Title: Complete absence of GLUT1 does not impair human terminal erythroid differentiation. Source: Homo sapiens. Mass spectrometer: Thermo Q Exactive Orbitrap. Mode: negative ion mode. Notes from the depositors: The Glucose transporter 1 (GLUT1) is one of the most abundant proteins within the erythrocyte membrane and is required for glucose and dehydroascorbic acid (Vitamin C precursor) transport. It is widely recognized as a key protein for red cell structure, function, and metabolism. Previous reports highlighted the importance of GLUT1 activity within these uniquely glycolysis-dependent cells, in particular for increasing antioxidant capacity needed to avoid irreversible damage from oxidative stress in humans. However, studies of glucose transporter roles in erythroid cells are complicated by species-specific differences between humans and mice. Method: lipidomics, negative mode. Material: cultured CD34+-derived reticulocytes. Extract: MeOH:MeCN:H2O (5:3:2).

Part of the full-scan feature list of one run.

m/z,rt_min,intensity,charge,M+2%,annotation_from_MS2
311.2956,3.09,3.9e6,1,2,
860.6026,3.09,1.3e6,1,-,
769.5024,3.09,4.5e5,1,-,
819.5191,3.09,4.0e5,1,-,
719.5350,3.09,2.2e5,1,-,
840.5763,3.09,2.0e5,-,-,
915.5994,3.10,1.1e7,1,21,
978.5950,3.10,3.5e6,1,20,
951.5762,3.10,1.1e6,1,41,
754.5033,3.10,8.2e5,1,-,
975.6207,3.10,8.1e5,1,25,
762.5084,3.10,4.0e5,1,-,
1075.5819,3.10,4.0e5,1,32,
999.6318,3.10,3.8e5,1,29,
856.5136,3.10,2.4e5,-,-,
832.5140,3.11,9.5e5,1,-,
857.5188,3.11,7.5e5,-,-,
795.5190,3.11,4.1e5,-,-,
740.5231,3.11,3.4e5,1,-,
337.3113,3.11,2.6e5,-,-,
845.5349,3.11,2.4e5,1,-,
499.3795,3.12,1.5e6,1,7,
782.4985,3.12,1.5e6,1,-,C42H74NO10P [M-H]-
758.4982,3.12,2.5e5,1,-,
862.6117,3.12,2.3e5,1,-,
885.6705,3.12,2.2e5,1,-,
858.5268,3.13,7.8e5,1,-,
883.5349,3.14,9.2e5,1,-,PI 38:5; C47H81O13P [M-H]-
425.3638,3.14,3.9e5,1,-,
745.5032,3.14,2.5e5,1,-,
808.5139,3.15,1.2e7,1,-,C44H75NO10P-
821.5347,3.15,4.7e5,-,-,
830.4962,3.15,3.7e5,1,-,
363.3270,3.15,2.4e5,-,-,
507.4782,3.15,2.0e5,1,-,
733.5507,3.16,7.2e6,1,10,
738.5082,3.16,9.0e5,1,-,
564.3444,3.16,7.6e5,1,-,
784.5136,3.16,6.2e5,1,-,
771.5186,3.16,6.0e5,1,-,
659.5118,3.16,4.3e5,1,-,
736.5247,3.16,4.1e5,1,-,
782.5342,3.16,3.9e5,1,21,
886.6172,3.16,2.6e5,1,21,
871.5490,3.16,2.1e5,1,-,
796.5140,3.17,2.3e6,1,-,C43H76NO10P [M-H]-
325.3112,3.17,4.4e5,1,-,
759.5661,3.18,9.7e6,1,12,
764.5236,3.18,8.9e5,1,-,
762.5390,3.18,6.9e5,1,-,
685.5276,3.18,5.6e5,1,-,
822.5336,3.18,3.2e5,-,-,
841.5697,3.18,3.0e5,-,-,
884.6027,3.19,4.7e5,-,-,
885.5498,3.20,1.5e7,1,17,
834.5292,3.20,8.4e6,1,-,
655.4217,3.20,3.7e6,1,-,
860.5449,3.20,2.2e6,1,-,
223.0278,3.20,1.5e6,-,-,
747.5187,3.20,1.1e6,1,-,
760.5155,3.20,1.0e6,1,-,
239.0593,3.20,8.1e5,-,-,
1270.7610,3.20,5.5e5,1,-,
823.5507,3.20,3.3e5,-,-,
798.5325,3.20,2.9e5,-,-,
856.5128,3.20,2.6e5,1,-,
1223.7607,3.20,2.5e5,-,-,
439.3792,3.20,2.2e5,1,-,
1286.7572,3.20,2.1e5,1,-,
810.5291,3.22,1.1e8,1,14,
409.3110,3.22,3.0e6,1,4,
786.5299,3.22,2.7e6,1,-,
832.5112,3.22,2.2e6,1,-,
747.5660,3.22,2.1e6,1,12,
788.5452,3.22,1.2e6,1,-,
910.4553,3.22,8.2e5,-,-,
927.4707,3.22,6.4e5,1,-,
911.5638,3.22,2.7e5,1,-,
848.4863,3.22,2.6e5,1,22,
202.6341,3.22,2.3e5,-,-,
824.5451,3.23,1.6e6,1,-,C45H79NO10P-
773.5342,3.23,7.4e5,1,-,PG 36:2; C42H79O10P [M-H]-
134.8934,3.23,5.1e5,-,-,
926.4702,3.23,5.0e5,-,-,
734.4775,3.23,3.9e5,1,-,
797.5335,3.23,3.5e5,-,-,
895.5067,3.23,2.2e5,-,-,
785.5815,3.23,2.2e5,1,-,
339.3266,3.25,2.2e6,1,-,
710.4768,3.25,1.3e6,1,-,
1119.7144,3.25,5.3e5,-,-,
773.5821,3.25,2.2e5,1,-,
836.5444,3.26,1.0e7,1,-,
813.5449,3.26,4.3e6,-,-,
814.5598,3.26,3.7e6,1,-,PC 34:3; C42H78NO8P [M+CH3COO]-
862.5606,3.26,2.7e6,1,-,
365.3423,3.26,2.5e6,1,-,
841.5354,3.26,2.8e5,-,-,
811.9620,3.26,2.5e5,2,-,
761.5816,3.27,4.1e7,1,12,
764.5520,3.27,3.7e6,1,-,
687.5427,3.27,2.4e6,1,-,
888.5742,3.27,1.1e6,1,-,
799.5480,3.27,2.8e5,1,23,
838.5595,3.29,1.1e7,1,-,
736.4926,3.29,3.5e6,1,-,PE 36:5; C41H72NO8P [M-H]-
786.5064,3.29,1.9e6,1,-,C43H74NNaO8P-
313.0784,3.29,4.0e5,-,-,
723.4965,3.29,3.1e5,-,-,
913.5808,3.29,2.6e5,-,-,
840.5756,3.31,6.6e7,1,-,
762.5081,3.31,1.1e7,1,-,
1254.7667,3.31,7.3e6,1,-,
864.5758,3.31,4.9e6,1,-,C46H80NO8P [M+CH3COO]-
915.5983,3.31,3.7e6,1,17,
843.5503,3.31,3.4e6,1,28,
1191.7697,3.31,2.1e6,1,35,
712.4922,3.31,1.9e6,1,-,
922.5795,3.31,1.2e6,1,-,
826.5602,3.31,1.1e6,1,-,
890.5910,3.31,7.5e5,1,-,
818.5327,3.31,7.2e5,-,-,
724.4942,3.31,6.7e5,1,21,
353.3423,3.31,4.8e5,-,-,
1270.7617,3.31,4.4e5,1,-,
794.5706,3.31,3.8e5,1,-,
686.4767,3.31,3.5e5,1,-,
914.5895,3.31,3.3e5,-,-,
549.5251,3.31,3.1e5,1,-,
1207.7646,3.31,2.6e5,1,-,
533.3518,3.31,2.6e5,1,-,
852.5742,3.31,2.6e5,-,-,
535.4066,3.31,2.5e5,-,-,
816.5759,3.33,7.7e7,1,-,PC 34:2; C42H80NO8P [M+CH3COO]-
788.5228,3.33,5.1e6,1,-,PE 40:7; C45H76NO8P [M-H]-
819.5499,3.33,2.4e6,1,-,
688.4920,3.33,2.3e6,-,-,
802.5606,3.33,1.1e6,1,-,
1189.7563,3.33,7.2e5,1,-,
794.5327,3.33,6.4e5,1,-,
287.9945,3.33,6.4e5,-,-,
1252.7514,3.33,4.2e5,1,-,
290.9687,3.33,2.1e5,-,-,
738.5078,3.35,6.4e7,1,12,
866.5910,3.35,8.7e6,1,-,
714.5079,3.35,6.0e6,1,-,PE 34:2; C39H74NO8P [M-H]-
1498.0798,3.35,4.7e5,1,-,
869.5650,3.35,2.9e5,-,-,
769.5572,3.35,2.3e5,-,-,
149.0084,3.35,2.2e5,-,-,
764.5231,3.37,3.8e7,1,-,
824.5809,3.37,3.3e6,1,-,
746.5131,3.37,3.1e6,1,-,
830.5918,3.37,1.8e6,1,-,PC 35:2; C43H82NO8P [M+CH3COO]-
804.5749,3.37,1.4e6,1,-,
367.3577,3.37,1.3e6,1,-,
876.6127,3.37,1.2e6,1,-,
855.5900,3.37,9.9e5,1,-,
789.6128,3.37,8.7e5,-,-,
892.6068,3.37,8.4e5,1,-,
800.5816,3.37,7.7e5,-,-,
814.5376,3.37,6.8e5,1,-,
165.0397,3.37,4.7e5,-,-,
918.6175,3.37,2.1e5,-,-,
818.5915,3.39,9.4e7,1,14,
852.6119,3.39,1.8e7,1,-,
722.5128,3.39,1.7e7,1,-,
790.5384,3.39,7.8e6,1,-,
826.5965,3.39,6.5e6,-,-,
772.5285,3.39,3.9e6,1,-,
850.5965,3.39,2.8e6,1,-,C48H85NO9P-
1173.7604,3.39,2.2e6,-,-,
744.5537,3.39,2.2e6,1,-,
752.5236,3.39,2.0e6,1,12,
802.5976,3.39,1.6e6,-,-,
900.5945,3.39,1.2e6,1,-,
795.5491,3.39,8.9e5,1,30,
829.5725,3.39,4.7e5,-,-,
748.5285,3.41,3.4e7,1,-,
868.6070,3.41,2.0e7,1,18,C46H84NO8P [M+CH3COO]-
1175.7755,3.41,4.5e6,1,-,C73H107O12-
821.5655,3.41,2.6e6,1,16,
828.6103,3.41,1.7e6,-,-,
1239.7752,3.41,1.1e6,-,-,
841.6469,3.41,7.5e5,-,-,
698.5127,3.41,4.9e5,1,-,
1211.7526,3.41,4.4e5,-,-,
838.5967,3.41,3.6e5,1,-,
815.6285,3.41,3.2e5,-,-,
591.5724,3.41,2.3e5,1,-,
844.6069,3.43,1.4e7,1,-,
716.5235,3.43,6.3e6,1,-,
774.5441,3.43,4.3e6,1,-,
878.6278,3.43,1.7e6,1,-,
894.6225,3.43,1.0e6,1,-,
871.5809,3.43,7.5e5,1,-,
847.5809,3.43,7.4e5,1,22,
840.6127,3.43,5.8e5,-,-,
926.6096,3.43,3.3e5,-,-,
950.6103,3.43,2.8e5,-,-,
381.3735,3.43,2.8e5,-,-,
766.5390,3.44,4.2e7,1,13,
792.5538,3.44,4.9e6,1,-,PE 40:5; C45H80NO8P [M-H]-
742.5393,3.44,3.5e6,1,-,
596.5258,3.44,2.9e6,-,-,
533.4060,3.44,2.8e6,1,-,
867.6602,3.44,2.4e6,1,-,
832.6075,3.44,2.0e6,1,13,
599.5004,3.44,1.8e6,1,-,
473.3848,3.44,1.3e6,1,8,
736.5288,3.44,1.1e6,1,11,
305.1973,3.44,6.5e5,-,-,
829.5353,3.44,6.2e5,-,-,
848.5421,3.44,6.2e5,-,-,
803.6010,3.44,6.1e5,-,-,
547.4219,3.44,4.2e5,1,12,
762.5440,3.44,3.3e5,1,-,
800.5591,3.44,3.0e5,-,-,
866.4632,3.44,2.3e5,-,-,
804.6126,3.46,1.2e7,1,13,
807.5872,3.46,1.1e6,1,-,
829.6150,3.46,8.5e5,-,-,
593.3728,3.46,3.2e5,1,-,
886.6145,3.46,3.2e5,-,-,
782.5662,3.46,2.8e5,-,-,
730.5748,3.46,2.2e5,-,-,
750.5442,3.48,2.5e7,1,20,
854.6275,3.48,9.5e6,1,16,
830.6279,3.48,5.2e6,-,-,C46H89NO9P-
880.6436,3.48,3.5e6,1,-,
700.5287,3.48,1.3e6,1,19,
896.6384,3.48,1.1e6,1,-,
857.6023,3.48,8.9e5,1,-,
832.5491,3.48,3.7e5,1,-,
806.5838,3.48,3.2e5,-,-,
894.6782,3.48,2.7e5,-,-,
936.6309,3.48,2.6e5,-,-,
776.5598,3.50,8.7e6,1,-,C45H80NO7P [M-H]-
846.6234,3.50,6.3e6,1,14,PC 36:1; C44H86NO8P [M+CH3COO]-
794.5712,3.50,2.6e6,1,15,PE 40:4; C45H82NO8P [M-H]-
726.5446,3.50,2.1e6,1,15,
843.6600,3.50,1.0e6,-,-,
906.6596,3.50,9.3e5,1,-,
813.5409,3.50,5.4e5,1,-,
764.5598,3.50,5.2e5,1,29,
883.6187,3.50,3.5e5,-,-,
395.3891,3.50,2.9e5,-,-,
617.4824,3.50,2.8e5,1,-,
633.6192,3.50,2.2e5,1,-,
869.6758,3.51,6.7e6,1,-,
872.6494,3.51,1.4e6,1,-,
845.6342,3.51,6.7e5,-,-,
795.6338,3.51,3.1e5,1,-,
951.6792,3.51,2.4e5,1,-,
895.6919,3.52,9.2e5,1,-,
754.5703,3.52,4.1e5,1,-,
898.6618,3.52,3.0e5,1,-,
882.6587,3.53,1.2e6,1,15,
778.5755,3.54,6.0e6,1,28,
832.6434,3.54,6.5e5,1,12,
728.5603,3.55,3.2e5,1,-,
885.6343,3.55,2.7e5,1,18,
679.5648,3.55,2.5e5,1,-,
676.5890,3.55,2.4e5,1,-,
871.6914,3.56,2.4e6,1,16,
908.6756,3.56,9.7e5,1,16,
911.6499,3.56,2.5e5,1,18,
702.6037,3.57,8.1e5,1,-,
874.6659,3.57,6.9e5,1,16,
705.5794,3.57,6.8e5,1,-,
847.6489,3.57,3.9e5,1,43,
678.5610,3.57,2.7e5,-,-,
934.6916,3.57,5.1e5,1,-,
897.7073,3.57,2.1e5,1,16,
704.6209,3.62,8.9e5,1,14,
707.5955,3.62,7.5e5,1,-,
680.5766,3.62,3.6e5,1,35,
936.7073,3.63,2.7e5,1,18,
819.5516,3.64,2.1e5,1,-,
701.5949,3.80,5.4e5,-,-,
715.6109,3.90,2.0e5,1,20,
389.3096,4.28,1.4e6,-,-,
165.8365,4.30,4.1e5,-,-,
164.8387,4.30,2.6e5,-,-,
162.8415,4.30,2.6e5,-,-,
163.8394,4.30,4.1e5,-,-,
411.1583,4.33,4.1e5,-,-,
477.2497,4.42,3.7e5,-,-,
436.2061,4.42,3.3e5,-,-,
225.9263,4.47,3.8e5,-,-,
435.2027,4.48,1.3e6,-,-,
525.2498,4.48,3.1e5,-,-,
209.9486,4.71,3.0e6,1,14,
240.9695,4.71,2.5e5,1,53,
170.8324,4.71,5.1e5,1,63,
191.8576,4.71,2.2e5,-,-,
218.8761,4.71,2.1e5,-,-,
243.8992,4.72,1.7e6,-,-,
245.8947,4.72,6.7e5,1,13,
216.8800,4.72,3.8e5,-,-,
189.8608,4.72,2.9e5,-,-,
217.0027,4.73,1.8e6,1,1,
201.0250,4.73,8.6e5,1,14,
168.8354,4.73,3.4e5,-,-,
234.9756,4.74,1.5e6,1,38,
141.0158,4.75,2.4e6,1,1,
158.9745,4.77,2.0e6,-,-,
200.8923,4.77,2.6e5,-,-,
198.8967,4.77,4.3e5,-,-,
276.8746,4.78,3.2e5,-,-,
378.2416,4.80,3.7e5,1,-,
810.5299,4.81,2.8e5,1,18,
